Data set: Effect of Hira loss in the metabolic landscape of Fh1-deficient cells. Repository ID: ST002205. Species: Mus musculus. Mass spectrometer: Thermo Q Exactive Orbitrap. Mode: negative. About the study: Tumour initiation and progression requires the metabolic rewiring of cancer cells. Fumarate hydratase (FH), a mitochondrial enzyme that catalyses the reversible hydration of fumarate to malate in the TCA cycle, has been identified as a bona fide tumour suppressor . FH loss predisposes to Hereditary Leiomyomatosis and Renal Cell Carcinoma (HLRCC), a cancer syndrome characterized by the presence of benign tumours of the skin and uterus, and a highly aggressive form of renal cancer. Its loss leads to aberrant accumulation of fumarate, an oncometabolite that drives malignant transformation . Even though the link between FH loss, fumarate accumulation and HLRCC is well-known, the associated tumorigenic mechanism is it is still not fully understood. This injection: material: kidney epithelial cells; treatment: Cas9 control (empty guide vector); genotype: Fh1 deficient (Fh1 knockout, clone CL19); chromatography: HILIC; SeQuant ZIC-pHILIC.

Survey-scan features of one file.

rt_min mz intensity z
3.44 192.002 1.5e5 -
3.44 271.976 1.4e5 -
3.44 232.925 1.3e5 -
3.44 244.064 1.1e5 -
3.44 266.152 1.0e5 -
3.44 260.060 9.9e4 -
3.44 290.984 9.0e4 -
3.44 330.172 8.7e4 -
3.44 269.067 8.1e4 -
3.46 194.906 3.8e5 -
3.46 351.134 2.6e5 -
3.46 375.160 2.4e5 -
3.46 342.136 2.2e5 -
3.46 128.031 2.1e5 -
3.46 315.097 1.8e5 -
3.46 461.161 1.8e5 -
3.46 106.041 1.4e5 -
3.46 353.116 1.3e5 -
3.46 294.180 1.3e5 -
3.46 89.031 1.2e5 -
3.46 176.844 1.2e5 -
3.46 110.000 1.2e5 -
3.46 419.012 1.2e5 -
3.46 178.844 1.2e5 -
3.46 208.935 1.1e5 -
3.46 83.025 8.5e4 -
3.46 166.046 7.2e4 -
3.48 136.992 6.3e5 -
3.48 222.792 3.6e5 -
3.48 222.045 2.8e5 -
3.48 224.791 2.2e5 -
3.48 303.998 1.8e5 -
3.48 165.069 1.5e5 -
3.48 244.120 1.4e5 -
3.48 170.102 1.3e5 -
3.48 211.134 1.1e5 -
3.48 115.921 1.1e5 -
3.48 204.064 1.1e5 -
3.48 418.188 9.9e4 -
3.48 213.186 9.9e4 -
3.48 180.841 9.2e4 -
3.48 232.088 9.0e4 -
3.48 110.976 8.5e4 -
3.48 192.067 8.4e4 -
3.48 196.062 8.3e4 -
3.50 184.062 5.6e5 -
3.50 233.084 3.3e5 -
3.50 210.077 1.2e5 -
3.50 132.868 8.8e4 -
3.50 218.087 7.9e4 -
3.50 226.788 7.6e4 -
3.50 416.015 7.3e4 -
3.50 257.067 6.9e4 -
3.52 220.793 2.5e5 -
3.52 189.058 1.7e5 -
3.52 296.114 1.5e5 -
3.52 408.143 1.4e5 -
3.52 103.040 1.3e5 -
3.52 172.001 1.1e5 -
3.52 231.088 1.0e5 -
3.52 322.989 8.3e4 -
3.52 230.115 8.3e4 -
3.52 203.068 7.5e4 -
3.52 247.138 7.5e4 -
3.52 351.145 7.1e4 -
3.54 306.059 3.8e5 -
3.54 194.119 1.3e5 -
3.54 204.088 1.2e5 -
3.54 324.987 8.4e4 -
3.54 317.018 7.8e4 -
3.54 300.146 7.8e4 -
3.54 196.098 7.4e4 -
3.54 314.141 7.0e4 -
3.56 372.106 3.9e5 1
3.56 243.063 1.6e5 -
3.56 125.097 1.5e5 -
3.56 342.087 1.4e5 -
3.56 141.003 1.0e5 -
3.56 201.041 1.0e5 -
3.56 510.247 9.2e4 -
3.56 178.072 9.2e4 -
3.56 238.044 7.8e4 -
3.57 239.040 3.0e5 -
3.57 229.083 1.9e5 -
3.57 240.144 1.4e5 -
3.57 264.109 1.2e5 -
3.57 155.002 9.8e4 -
3.57 445.203 9.8e4 -
3.57 374.121 8.9e4 -
3.57 276.040 8.7e4 -
3.57 308.074 8.3e4 -
3.57 411.091 7.9e4 -
3.57 245.078 7.6e4 -
3.57 186.078 7.4e4 -
3.59 85.029 3.9e5 -
3.59 172.993 1.2e5 -
3.59 320.012 8.7e4 -
3.59 117.037 7.2e4 -
3.61 156.964 9.7e5 -
3.61 91.040 5.6e5 -
